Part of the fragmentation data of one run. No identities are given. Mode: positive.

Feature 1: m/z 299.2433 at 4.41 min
+++, > 33 %: m/z 281.1914
++, 8–33 %: m/z 199.1181 / 239.0724 / 241.1964 / 263.0837 / 267.0698 / 282.1678
+, ≤ 8 %: m/z 163.1200 / 240.2477 / 253.1573

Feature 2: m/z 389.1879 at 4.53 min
+++, > 33 %: m/z 221.1013 / 371.0824
++, 8–33 %: m/z 308.1653 / 331.2769 / 344.2505 / 353.2538 / 372.0804
+, ≤ 8 %: m/z 219.1588 / 233.0987 / 249.1523

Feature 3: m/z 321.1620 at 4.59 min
+++, > 33 %: m/z 248.9949 / 303.1287
++, 8–33 %: m/z 304.0901
+, ≤ 8 %: m/z 170.0790 / 224.2188 / 261.1384 / 265.0659 / 275.2245 / 277.1372 / 285.1965

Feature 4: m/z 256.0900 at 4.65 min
+++, > 33 %: m/z 238.0759
++, 8–33 %: m/z 207.0320 / 210.9995 / 225.0241 / 237.0511 / 239.0784
+, ≤ 8 %: m/z 184.0779 / 197.1246 / 220.0520 / 224.0334

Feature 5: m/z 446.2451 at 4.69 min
+++, > 33 %: m/z 221.1551 / 361.1005 / 383.1864 / 401.3822 / 428.1425 / 429.1411 / 430.1606
++, 8–33 %: m/z 222.1228 / 386.2036 / 400.6862

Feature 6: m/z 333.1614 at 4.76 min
+++, > 33 %: m/z 221.0967 / 315.1997
++, 8–33 %: m/z 231.0435 / 254.9453 / 269.8939 / 275.0012 / 288.2541 / 290.2527 / 291.2163 / 316.0247

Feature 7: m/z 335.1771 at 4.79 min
+++, > 33 %: m/z 221.1495 / 317.1944 / 335.1734
++, 8–33 %: m/z 239.0524 / 318.1790
+, ≤ 8 %: m/z 186.1111 / 205.0519 / 275.2285 / 291.1430 / 307.2441

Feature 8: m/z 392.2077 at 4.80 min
+++, > 33 %: m/z 375.2020
++, 8–33 %: m/z 233.0834 / 234.0870
+, ≤ 8 %: m/z 171.1487 / 204.0567 / 205.0602 / 337.0227

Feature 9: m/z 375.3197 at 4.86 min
+++, > 33 %: m/z 233.0835 / 234.0870
++, 8–33 %: m/z 128.9531 / 204.0567 / 205.0605
+, ≤ 8 %: m/z 171.1485 / 221.1097 / 235.0805 / 292.0912 / 358.1758

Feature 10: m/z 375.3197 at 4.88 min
+++, > 33 %: m/z 172.0639 / 294.1841 / 312.2168
++, 8–33 %: m/z 212.1583 / 330.0173 / 357.1798 / 358.1805
+, ≤ 8 %: m/z 276.2856 / 292.1743 / 339.2592

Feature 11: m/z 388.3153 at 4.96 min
+++, > 33 %: m/z 325.2431 / 330.2820 / 343.0552 / 352.2536 / 370.1515 / 371.2112
++, 8–33 %: m/z 199.1230 / 233.1521 / 307.3099 / 350.3271

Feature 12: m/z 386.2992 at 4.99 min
+++, > 33 %: m/z 350.2288
++, 8–33 %: m/z 90.9213 / 128.9528 / 138.1282 / 163.0145 / 174.2243 / 184.8932 / 211.0743 / 221.1114 / 333.3459

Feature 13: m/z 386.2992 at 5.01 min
+++, > 33 %: m/z 341.1419 / 350.2579 / 368.0989 / 369.2108
++, 8–33 %: m/z 300.9532 / 323.1059 / 328.2673 / 330.2060 / 340.0956 / 351.1270

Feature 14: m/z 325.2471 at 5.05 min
+++, > 33 %: m/z 307.1980 / 308.1419
++, 8–33 %: m/z 277.1513 / 281.0835 / 290.1519 / 295.1471
+, ≤ 8 %: m/z 267.1586 / 273.2593 / 279.1310 / 293.1926

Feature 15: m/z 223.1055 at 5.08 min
+++, > 33 %: m/z 177.0078 / 205.0592 / 206.0150
++, 8–33 %: m/z 195.1180 / 207.0104
+, ≤ 8 %: m/z 139.1760 / 164.8843 / 167.1786 / 181.0173 / 187.1389

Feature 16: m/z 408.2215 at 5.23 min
+++, > 33 %: m/z 390.1498
++, 8–33 %: m/z 345.0044 / 363.1479 / 391.1951
+, ≤ 8 %: m/z 124.9832 / 249.0437 / 251.2352 / 323.0054 / 350.1429 / 373.2536

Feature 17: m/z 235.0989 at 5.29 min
+++, > 33 %: m/z 152.0466 / 206.0463 / 217.1365 / 218.0348
++, 8–33 %: m/z 96.1091 / 139.9543 / 170.0186 / 175.1156 / 189.1602 / 199.0974

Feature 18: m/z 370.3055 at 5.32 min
+++, > 33 %: m/z 307.1181 / 325.2155 / 352.2089 / 353.2569
++, 8–33 %: m/z 258.9101 / 284.8862 / 289.0461 / 324.2022 / 334.1381 / 335.0530

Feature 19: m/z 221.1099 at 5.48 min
+++, > 33 %: m/z 203.1276
++, 8–33 %: m/z 105.1280 / 106.9957 / 147.0946 / 163.1102 / 165.1472 / 185.1263 / 188.9628 / 193.0838 / 204.0575

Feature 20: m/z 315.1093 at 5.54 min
+++, > 33 %: m/z 243.1533 / 297.2284
++, 8–33 %: m/z 270.2039
+, ≤ 8 %: m/z 187.1969 / 203.0397 / 225.2362 / 269.1544 / 273.7903 / 288.0816 / 306.1197

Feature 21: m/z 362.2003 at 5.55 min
+++, > 33 %: m/z 279.1252 / 345.1723 / 362.1987
++, 8–33 %: m/z 170.0961 / 206.0727 / 223.1800 / 262.0990 / 328.1453
+, ≤ 8 %: m/z 140.1066 / 157.1332

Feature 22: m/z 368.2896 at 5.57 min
+++, > 33 %: m/z 117.0907 / 118.0940 / 128.9539 / 194.1147 / 224.1258 / 327.0769 / 350.2303
++, 8–33 %: m/z 125.1505 / 314.9491 / 332.9312

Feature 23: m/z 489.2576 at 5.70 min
+++, > 33 %: m/z 471.2133
++, 8–33 %: m/z 249.1381 / 401.0008 / 403.9583 / 404.9254 / 429.0996 / 444.4396 / 453.3185 / 457.1720 / 472.3207

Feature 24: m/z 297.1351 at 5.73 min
+++, > 33 %: m/z 252.0631 / 279.1462 / 280.2293
++, 8–33 %: m/z 261.2797
+, ≤ 8 %: m/z 151.1308 / 169.1736 / 262.1733 / 265.0462 / 277.0952 / 281.1442

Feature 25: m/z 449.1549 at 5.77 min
+++, > 33 %: m/z 393.0618 / 431.1902
++, 8–33 %: m/z 249.0720 / 390.9253 / 430.3711 / 432.2364 / 440.6664
+, ≤ 8 %: m/z 404.4068 / 406.6569 / 417.3235

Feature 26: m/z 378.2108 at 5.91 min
+++, > 33 %: m/z 295.1421 / 361.2122
++, 8–33 %: m/z 171.1276 / 208.0441 / 249.0803 / 251.0961 / 294.1511 / 360.1962
+, ≤ 8 %: m/z 206.1080 / 293.0984

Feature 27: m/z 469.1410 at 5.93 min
+++, > 33 %: m/z 246.0605
++, 8–33 %: m/z 168.0760 / 277.0543 / 451.2685
+, ≤ 8 %: m/z 247.0751 / 286.1305 / 347.3203 / 348.2024 / 450.4145 / 452.2771

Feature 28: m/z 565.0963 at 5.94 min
+++, > 33 %: m/z 340.0240 / 342.0197
++, 8–33 %: m/z 505.0757
+, ≤ 8 %: m/z 206.0726 / 341.0268 / 394.0070

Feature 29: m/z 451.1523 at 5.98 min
+++, > 33 %: m/z 433.3212
++, 8–33 %: m/z 387.2979 / 392.2248 / 393.2271 / 395.1286 / 415.2248 / 434.3736
+, ≤ 8 %: m/z 388.1633 / 397.3896 / 407.0187

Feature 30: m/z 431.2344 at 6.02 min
+++, > 33 %: m/z 320.8754 / 431.2320
++, 8–33 %: m/z 221.0540 / 318.9248
+, ≤ 8 %: m/z 208.9417 / 210.9327 / 343.1428 / 413.2375 / 414.3036

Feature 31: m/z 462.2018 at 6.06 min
+++, > 33 %: m/z 128.9536
++, 8–33 %: m/z 103.0002 / 234.1301 / 345.6705 / 394.0657

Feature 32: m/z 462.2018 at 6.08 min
+++, > 33 %: m/z 444.2461 / 445.1150
++, 8–33 %: m/z 377.0260 / 399.2621 / 404.1328 / 417.1584 / 418.1986 / 419.9590 / 430.2078 / 453.1648

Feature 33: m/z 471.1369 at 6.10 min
+++, > 33 %: m/z 223.9449 / 266.9221 / 425.2855 / 426.2733
++, 8–33 %: m/z 245.9693 / 248.0971 / 453.2650
+, ≤ 8 %: m/z 207.0196 / 413.1326 / 454.1501

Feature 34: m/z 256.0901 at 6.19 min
+++, > 33 %: m/z 208.9633 / 237.9949
++, 8–33 %: m/z 200.0540 / 201.0594
+, ≤ 8 %: m/z 178.9754 / 180.9973 / 208.0447 / 210.0347 / 237.1514

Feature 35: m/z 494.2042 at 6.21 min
+++, > 33 %: m/z 393.0846
++, 8–33 %: m/z 119.9372 / 128.9537 / 141.1322 / 150.9223 / 157.8767 / 187.8020 / 235.8164 / 268.9984 / 314.9052

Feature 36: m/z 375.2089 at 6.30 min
+++, > 33 %: m/z 221.1347 / 357.2501 / 358.3578
++, 8–33 %: m/z 185.1093 / 226.1214 / 292.1861 / 293.2853 / 310.2268 / 330.3488 / 343.3029

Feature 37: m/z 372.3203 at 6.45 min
+++, > 33 %: m/z 259.1242 / 260.1101 / 327.2004 / 334.2337 / 354.2632 / 355.1980 / 356.1282
++, 8–33 %: m/z 242.1846 / 296.3097 / 309.1992

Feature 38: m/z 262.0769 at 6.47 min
+++, > 33 %: m/z 177.9922
++, 8–33 %: m/z 243.2545 / 244.2859 / 245.1581
+, ≤ 8 %: m/z 176.0580 / 177.0133 / 230.9843 / 234.2053

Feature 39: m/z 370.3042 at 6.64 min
+++, > 33 %: m/z 334.2339
++, 8–33 %: m/z 195.0355 / 328.0810
+, ≤ 8 %: m/z 101.9172 / 199.8143 / 222.1472 / 304.2302 / 312.3364 / 316.2223 / 327.0771

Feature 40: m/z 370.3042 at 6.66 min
+++, > 33 %: m/z 334.1923
++, 8–33 %: m/z 294.2146 / 312.2274 / 325.0948 / 352.2496 / 353.2102
+, ≤ 8 %: m/z 299.1952 / 306.8315 / 328.1220 / 335.2135

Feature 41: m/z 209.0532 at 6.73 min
+++, > 33 %: m/z 181.0744
++, 8–33 %: m/z 127.0576 / 165.0945 / 166.9883 / 191.1225
+, ≤ 8 %: m/z 151.1559

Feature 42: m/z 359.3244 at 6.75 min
+++, > 33 %: m/z 185.0414 / 210.0857 / 294.2098 / 296.1913 / 331.0390 / 341.1552 / 342.1399
++, 8–33 %: m/z 278.2420 / 293.1407 / 314.2303

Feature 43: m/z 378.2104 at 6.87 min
+++, > 33 %: m/z 295.0285 / 361.1261
++, 8–33 %: m/z 207.9663 / 294.1230 / 346.1389 / 360.1787
+, ≤ 8 %: m/z 171.1502 / 173.0909 / 249.0997 / 328.1955

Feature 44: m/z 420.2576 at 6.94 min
+++, > 33 %: m/z 215.0183 / 375.1788
++, 8–33 %: m/z 343.2065 / 357.2628 / 402.2274 / 403.2320 / 411.7907
+, ≤ 8 %: m/z 127.1109 / 275.0644 / 276.1408

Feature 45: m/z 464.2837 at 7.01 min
+++, > 33 %: m/z 334.1913 / 401.1850 / 406.2401 / 419.3221 / 446.3526 / 447.1912 / 455.9019
++, 8–33 %: m/z 111.1218 / 113.0116 / 137.0291

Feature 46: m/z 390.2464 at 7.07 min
+++, > 33 %: m/z 206.0725 / 307.1562 / 373.2034
++, 8–33 %: m/z 170.0959 / 221.1111 / 251.2121 / 308.1634 / 356.1768 / 372.1906
+, ≤ 8 %: m/z 233.0833

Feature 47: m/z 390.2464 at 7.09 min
+++, > 33 %: m/z 260.1923 / 307.1540 / 372.2109 / 373.1853
++, 8–33 %: m/z 263.2049 / 295.1454 / 316.2592 / 327.1716 / 345.2730 / 358.3193

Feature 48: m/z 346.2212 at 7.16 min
+++, > 33 %: m/z 200.1429
++, 8–33 %: m/z 113.0594 / 118.0648 / 264.1741

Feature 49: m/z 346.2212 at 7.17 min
+++, > 33 %: m/z 112.9684 / 301.0333
++, 8–33 %: m/z 200.1011 / 328.1686
+, ≤ 8 %: m/z 269.0753 / 310.2509 / 329.1849

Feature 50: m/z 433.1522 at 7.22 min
+++, > 33 %: m/z 320.9030 / 322.8467
++, 8–33 %: m/z 210.9429 / 279.1032 / 318.8888 / 377.0293 / 415.1685
+, ≤ 8 %: m/z 208.9149 / 321.9128 / 416.1905

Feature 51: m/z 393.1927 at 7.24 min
+++, > 33 %: m/z 240.0045 / 375.1701 / 376.1807
++, 8–33 %: m/z 216.0484 / 357.2586
+, ≤ 8 %: m/z 215.0820 / 292.2335 / 294.2106 / 330.1836 / 393.1872

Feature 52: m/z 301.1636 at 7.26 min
+++, > 33 %: m/z 255.1730 / 256.2491 / 283.1794
++, 8–33 %: m/z 191.1082 / 227.1697 / 237.2473 / 241.2255 / 242.9460 / 260.0812 / 266.0699

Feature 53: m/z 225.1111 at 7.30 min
+++, > 33 %: m/z 81.1175 / 153.0099 / 207.1276 / 208.0301
++, 8–33 %: m/z 54.9714 / 99.0884 / 189.1718
+, ≤ 8 %: m/z 107.0990 / 111.1297 / 133.0530

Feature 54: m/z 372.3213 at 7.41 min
+++, > 33 %: m/z 334.2346
++, 8–33 %: m/z 101.0597 / 111.0435 / 287.1572 / 327.0773 / 336.2437
+, ≤ 8 %: m/z 98.9838 / 129.0537 / 354.2352 / 356.0682

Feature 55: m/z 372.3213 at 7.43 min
+++, > 33 %: m/z 327.0181
++, 8–33 %: m/z 129.0331 / 259.1045 / 260.1269 / 309.1106 / 334.2130 / 354.2729 / 355.3827 / 356.1418
+, ≤ 8 %: m/z 336.1617

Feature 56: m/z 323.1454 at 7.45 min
+++, > 33 %: m/z 305.0816
++, 8–33 %: m/z 251.1473 / 278.2559 / 306.2335
+, ≤ 8 %: m/z 235.1771 / 239.2622 / 240.0323 / 261.0855 / 288.1732 / 291.1428

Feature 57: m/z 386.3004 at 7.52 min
+++, > 33 %: m/z 276.2672 / 323.1712 / 341.1588 / 368.2447
++, 8–33 %: m/z 293.2834 / 294.2239 / 301.0172 / 339.1903 / 350.2738 / 369.2247

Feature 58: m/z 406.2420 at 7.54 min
+++, > 33 %: m/z 343.2148 / 361.2396
++, 8–33 %: m/z 276.1541 / 388.2801 / 389.1855
+, ≤ 8 %: m/z 187.1128 / 219.1563 / 265.1713 / 323.2613 / 348.2008

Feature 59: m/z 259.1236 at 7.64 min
+++, > 33 %: m/z 241.1513
++, 8–33 %: m/z 159.0290 / 171.1470 / 175.1212 / 188.1587 / 189.0892 / 203.0337 / 227.1783 / 231.1136 / 242.1362

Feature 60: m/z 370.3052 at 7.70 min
+++, > 33 %: m/z 334.2346
++, 8–33 %: m/z 328.0820
+, ≤ 8 %: m/z 194.1165 / 208.1294 / 220.1298 / 307.1609 / 316.2237 / 327.0793 / 332.2212

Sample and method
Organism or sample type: Mus musculus
Instrument: LTQ Orbitrap Velos
Study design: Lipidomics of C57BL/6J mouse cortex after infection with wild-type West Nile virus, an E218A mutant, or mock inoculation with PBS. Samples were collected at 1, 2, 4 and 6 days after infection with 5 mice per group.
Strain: C57BL/6J
Treatment: mock (PBS)
Material: brain cortex
Extract: MPLEx chloroform/methanol, lipid phase
Time: 1 days
Method: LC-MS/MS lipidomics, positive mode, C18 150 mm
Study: Mouse cortex lipidome response to West Nile Virus
Repository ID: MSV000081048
